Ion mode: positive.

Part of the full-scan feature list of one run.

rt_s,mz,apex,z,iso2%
377,301.632,1.5e4,-,-
377,318.616,8.6e3,-,-
377,505.273,7.7e3,2,-
377,463.765,6.4e3,-,-
377,474.750,5.6e3,1,-
377,519.558,4.3e3,-,-
377,739.905,4.3e3,2,-
377,486.297,2.2e4,2,-
377,752.942,9.1e3,1,-
377,993.120,9.0e3,1,-
377,472.767,8.0e3,-,-
377,647.435,7.2e3,-,-
377,729.416,4.0e3,-,-
378,766.982,2.0e4,-,-
378,444.368,1.3e4,1,-
378,989.596,8.5e3,-,-
378,971.595,8.3e3,1,-
378,838.177,5.4e3,-,-
378,760.928,5.0e3,2,-
378,981.629,4.9e3,2,-
378,506.279,4.4e3,-,-
378,838.510,4.0e3,-,-
378,564.314,2.8e4,1,-
378,482.738,1.5e4,2,-
378,342.336,1.3e4,1,-
378,297.146,1.3e4,2,-
378,543.271,1.1e4,2,-
378,767.481,8.7e3,-,-
378,159.946,8.3e3,-,-
378,685.389,6.7e3,1,-
378,483.233,5.8e3,-,-
378,990.114,5.5e3,-,-
378,143.952,5.1e3,-,-
378,326.113,4.6e3,2,-
378,295.641,4.3e3,-,-
378,502.105,3.1e4,-,-
378,269.643,2.8e4,2,-
378,525.300,2.5e4,2,-
378,258.643,2.1e4,-,-
378,503.277,1.6e4,-,-
378,521.640,1.6e4,3,-
378,992.240,1.4e4,-,-
378,374.187,1.4e4,2,-
378,730.403,8.9e3,1,-
378,336.220,7.4e3,-,-
379,289.177,2.3e4,-,-
379,763.258,2.2e4,2,-
379,517.312,2.2e4,2,-
379,499.580,2.1e4,-,-
379,258.640,2.0e4,-,-
379,771.958,1.6e4,2,-
379,522.797,1.6e4,1,-
379,599.690,1.5e4,-,-
379,516.047,1.4e4,-,-
379,268.318,1.2e4,-,-
379,772.958,1.1e4,2,-
379,485.774,1.0e4,-,-
379,487.154,9.5e3,-,-
379,997.677,9.4e3,1,-
379,507.553,9.2e3,-,-
379,796.976,8.8e3,-,-
379,926.515,8.5e3,1,-
379,140.543,8.0e3,-,-
379,641.361,7.7e3,-,-
379,992.395,7.2e3,-,-
379,478.554,7.2e3,-,-
379,806.479,5.4e3,-,-
379,200.973,4.7e3,-,-
379,770.954,4.3e3,2,-
379,177.957,2.1e4,-,-
379,518.736,2.0e4,-,-
379,351.201,1.8e4,3,-
379,805.965,1.0e4,2,-
379,557.293,8.9e3,-,-
379,291.618,8.8e3,2,-
379,566.292,8.6e3,-,-
379,500.977,8.4e3,-,-
379,148.531,7.9e3,-,-
379,298.144,6.7e3,2,-
379,314.028,6.0e3,-,-
379,516.645,5.7e3,3,-
379,681.426,5.3e3,3,-
379,783.962,4.8e3,2,-
379,648.458,4.3e3,-,-
379,362.523,4.2e3,3,-
379,534.788,1.5e4,1,-
379,565.782,1.5e4,1,-
379,788.984,1.0e4,1,-
379,603.409,8.0e3,-,-
379,564.770,6.7e3,-,-
379,296.058,6.1e3,-,-
379,136.930,5.9e3,-,-
379,730.904,5.2e3,-,-
379,552.265,5.2e3,-,-
379,362.514,4.5e3,-,-
380,557.800,1.8e4,2,-
380,277.665,1.3e4,2,-
380,595.260,8.9e3,1,-
380,463.299,5.3e3,-,-
380,775.987,2.9e4,2,-
380,797.476,1.6e4,2,-
380,805.466,1.3e4,-,-
380,435.308,5.9e3,2,-
380,296.621,4.2e3,-,-
380,301.637,1.9e4,1,-
380,240.099,1.4e4,-,-
380,602.274,8.8e3,-,-
380,789.481,8.6e3,2,-
380,778.990,8.2e3,2,-
380,768.508,5.4e3,2,-
380,570.350,5.3e3,-,-
380,664.239,4.7e3,-,-
381,559.383,1.2e4,-,-
381,318.118,1.1e4,-,-
381,318.611,1.0e4,2,-
381,502.346,9.4e3,-,-
381,302.134,7.8e3,2,-
381,520.836,6.0e3,-,-
381,553.793,6.0e3,-,-
381,767.989,5.7e3,-,-
381,810.484,4.4e3,2,-
381,539.817,4.2e3,-,-
381,732.551,4.1e3,1,-
381,332.330,2.9e4,1,-
381,595.274,9.0e3,1,-
381,586.304,8.2e3,1,-
381,105.109,7.3e3,-,-
381,665.259,5.6e3,-,-
381,570.802,4.8e3,-,-
381,603.296,2.0e4,1,-
381,272.666,1.2e4,2,-
381,400.546,7.2e3,-,-
381,604.436,6.9e3,1,-
381,619.260,4.7e3,1,-
381,306.130,8.2e3,-,-
382,399.249,3.0e4,-,-
382,471.331,2.6e4,-,-
382,560.418,1.2e4,1,-
382,555.293,1.0e4,1,-
382,532.619,6.0e3,-,-
382,553.313,5.8e3,-,-
382,299.164,4.6e3,-,-
382,516.388,2.0e4,1,-
382,560.411,1.3e4,1,-
382,509.286,6.2e3,-,-
382,488.586,5.3e3,-,-
382,271.151,9.6e3,1,-
382,465.260,6.1e3,-,-
382,356.280,5.2e3,-,-
382,315.181,4.7e3,-,-
383,428.335,3.1e4,1,-
383,383.278,2.5e4,-,-
383,384.307,1.4e4,1,-
383,611.252,7.8e3,1,-
383,437.200,4.6e3,-,-
383,158.960,4.4e3,-,-
383,167.011,8.9e3,-,-
383,198.939,4.3e3,-,-
383,97.990,2.6e4,-,-
383,317.207,1.3e4,-,-
383,128.016,5.9e3,-,-
383,399.770,4.7e3,-,-
384,123.039,9.9e3,-,-
384,507.295,7.5e3,2,-
384,371.264,6.5e3,-,-
384,239.966,6.2e3,1,-
384,215.093,4.8e3,-,-
384,214.917,2.6e4,-,-
384,84.960,2.2e4,-,-
384,142.976,2.1e4,-,-
384,61.007,7.4e3,-,-
384,156.040,6.1e3,-,-
384,547.234,5.3e3,-,-
384,134.116,4.7e3,-,-
384,531.261,4.6e3,-,-
384,151.034,4.1e3,-,-
384,110.008,1.2e4,-,-
384,143.996,1.2e4,-,-
384,255.942,7.0e3,-,-
384,125.083,4.8e3,-,-
385,81.520,2.1e4,-,-
385,284.330,1.8e4,-,-
385,337.270,7.2e3,1,-
385,144.979,6.2e3,-,-
385,128.018,6.1e3,-,-
385,470.381,5.5e3,-,-
385,82.013,5.0e3,-,-
385,225.911,4.7e3,-,-
385,73.531,4.1e3,-,-
386,316.229,7.9e3,-,-
386,581.249,4.6e3,-,-
386,278.607,8.3e3,-,-
386,536.229,7.5e3,-,-
386,301.608,7.3e3,-,-
386,510.356,5.2e3,-,-
386,480.705,2.8e4,-,-
386,251.642,1.6e4,-,-
386,498.230,1.3e4,-,-
386,457.203,1.3e4,-,-
386,480.822,1.1e4,-,-
